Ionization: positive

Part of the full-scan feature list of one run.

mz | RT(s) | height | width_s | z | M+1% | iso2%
434.164 | 157 | 4.4e1 | 6 | - | - | -
130.066 | 157 | 4.1e0 | 5 | - | - | -
128.959 | 157 | 3.2e1 | 6 | - | - | -
102.095 | 158 | 2.4e1 | 8 | - | - | -
143.965 | 158 | 1.5e1 | 3 | - | - | -
112.963 | 158 | 8.1e0 | 3 | - | - | -
241.887 | 158 | 8.1e0 | 7 | - | - | -
201.131 | 158 | 7.1e0 | 7 | - | - | -
111.022 | 159 | 2.5e1 | 18 | - | - | -
217.107 | 159 | 1.3e1 | 5 | - | - | -
227.113 | 160 | 3.4e1 | 2 | - | - | -
195.128 | 160 | 2.4e1 | 4 | - | - | -
619.283 | 160 | 6.1e0 | 3 | - | - | -
100.514 | 161 | 1.1e1 | 4 | - | - | -
111.984 | 161 | 1.1e1 | 6 | - | - | -
104.115 | 161 | 7.1e0 | 5 | - | - | -
441.155 | 162 | 3.2e1 | 2 | - | - | -
102.098 | 163 | 2.6e1 | 3 | - | - | -
423.162 | 163 | 1.0e1 | 6 | - | - | -
145.967 | 163 | 7.0e0 | 3 | - | - | -
382.190 | 164 | 1.0e1 | 4 | - | - | -
132.100 | 164 | 9.1e0 | 3 | - | - | -
290.171 | 164 | 1.3e1 | 2 | - | - | -
112.020 | 164 | 1.2e1 | 7 | - | - | -
251.079 | 165 | 3.9e1 | 3 | - | - | -
155.005 | 166 | 4.1e1 | 9 | - | - | -
171.995 | 166 | 5.1e0 | 4 | - | - | -
308.098 | 167 | 4.2e1 | 3 | - | - | -
158.090 | 167 | 1.5e1 | 3 | - | - | -
103.045 | 167 | 7.1e0 | 5 | - | - | -
260.170 | 167 | 3.7e1 | 3 | - | - | -
107.071 | 167 | 6.1e0 | 4 | - | - | -
110.024 | 168 | 7.0e0 | 3 | - | - | -
112.964 | 170 | 7.7e0 | 4 | - | - | -
130.057 | 171 | 6.1e0 | 5 | - | - | -
132.104 | 171 | 1.6e1 | 3 | - | - | -
117.935 | 173 | 5.1e0 | 5 | - | - | -
100.510 | 174 | 1.1e1 | 7 | - | - | -
112.021 | 175 | 1.1e1 | 3 | - | - | -
117.960 | 175 | 8.1e0 | 5 | - | - | -
476.178 | 175 | 2.0e1 | 5 | - | - | -
111.024 | 176 | 2.3e1 | 10 | - | - | -
328.193 | 176 | 9.1e0 | 3 | - | - | -
112.964 | 177 | 1.0e1 | 3 | - | - | -
185.992 | 177 | 1.7e1 | 3 | - | - | -
110.020 | 177 | 1.0e1 | 7 | - | - | -
229.162 | 178 | 3.2e1 | 9 | - | - | -
155.009 | 179 | 3.1e1 | 5 | - | - | -
139.993 | 179 | 1.0e1 | 2 | - | - | -
158.009 | 179 | 8.0e0 | 5 | - | - | -
116.068 | 179 | 6.1e0 | 4 | - | - | -
157.092 | 179 | 5.6e0 | 2 | - | - | -
186.965 | 180 | 2.7e1 | 7 | - | - | -
182.986 | 180 | 1.4e1 | 4 | - | - | -
102.095 | 181 | 2.7e1 | 14 | - | - | -
317.111 | 181 | 1.1e1 | 4 | - | - | -
230.147 | 181 | 8.1e0 | 3 | - | - | -
128.956 | 181 | 3.9e1 | 32 | - | - | -
155.004 | 181 | 3.6e1 | 6 | - | - | -
201.011 | 181 | 1.9e1 | 4 | - | - | -
112.020 | 181 | 7.1e0 | 3 | - | - | -
432.215 | 181 | 6.1e0 | 5 | - | - | -
128.953 | 182 | 3.7e1 | 7 | - | - | -
353.065 | 182 | 5.1e0 | 3 | - | - | -
229.157 | 183 | 2.3e1 | 3 | - | - | -
100.512 | 184 | 9.1e0 | 3 | - | - | -
130.971 | 184 | 3.5e1 | 13 | - | - | -
780.189 | 184 | 1.8e1 | 2 | - | - | -
750.184 | 185 | 2.2e1 | 4 | - | - | -
169.984 | 185 | 1.0e1 | 4 | - | - | -
451.169 | 185 | 9.1e0 | 6 | - | - | -
112.018 | 186 | 1.3e1 | 3 | - | - | -
126.966 | 188 | 7.1e0 | 5 | - | - | -
114.972 | 189 | 1.1e1 | 13 | - | - | -
400.215 | 189 | 4.1e0 | 7 | - | - | -
116.067 | 189 | 9.2e0 | 6 | - | - | -
100.513 | 189 | 6.2e0 | 5 | - | - | -
145.964 | 190 | 8.1e0 | 3 | - | - | -
143.965 | 191 | 9.3e0 | 5 | - | - | -
117.938 | 191 | 6.0e0 | 6 | - | - | -
146.066 | 191 | 3.1e1 | 4 | - | - | -
417.257 | 191 | 5.1e0 | 4 | - | - | -
237.094 | 192 | 3.3e1 | 2 | - | - | -
159.095 | 192 | 3.2e1 | 2 | - | - | -
139.975 | 192 | 1.0e1 | 4 | - | - | -
112.016 | 193 | 1.2e1 | 6 | - | - | -
126.961 | 193 | 4.1e0 | 5 | - | - | -
420.151 | 194 | 3.9e1 | 3 | - | - | -
166.088 | 194 | 9.8e0 | 5 | - | - | -
267.138 | 194 | 2.2e1 | 4 | - | - | -
744.205 | 194 | 5.1e0 | 5 | - | - | -
102.094 | 195 | 3.0e1 | 10 | - | - | -
110.022 | 195 | 7.1e0 | 5 | - | - | -
489.274 | 195 | 6.1e0 | 3 | - | - | -
185.989 | 195 | 2.6e1 | 8 | - | - | -
743.202 | 196 | 2.2e1 | 4 | - | - | -
265.151 | 197 | 2.8e1 | 3 | - | - | -
205.097 | 198 | 2.3e1 | 3 | - | - | -
495.179 | 198 | 1.0e1 | 4 | - | - | -
107.075 | 200 | 5.1e0 | 4 | - | - | -
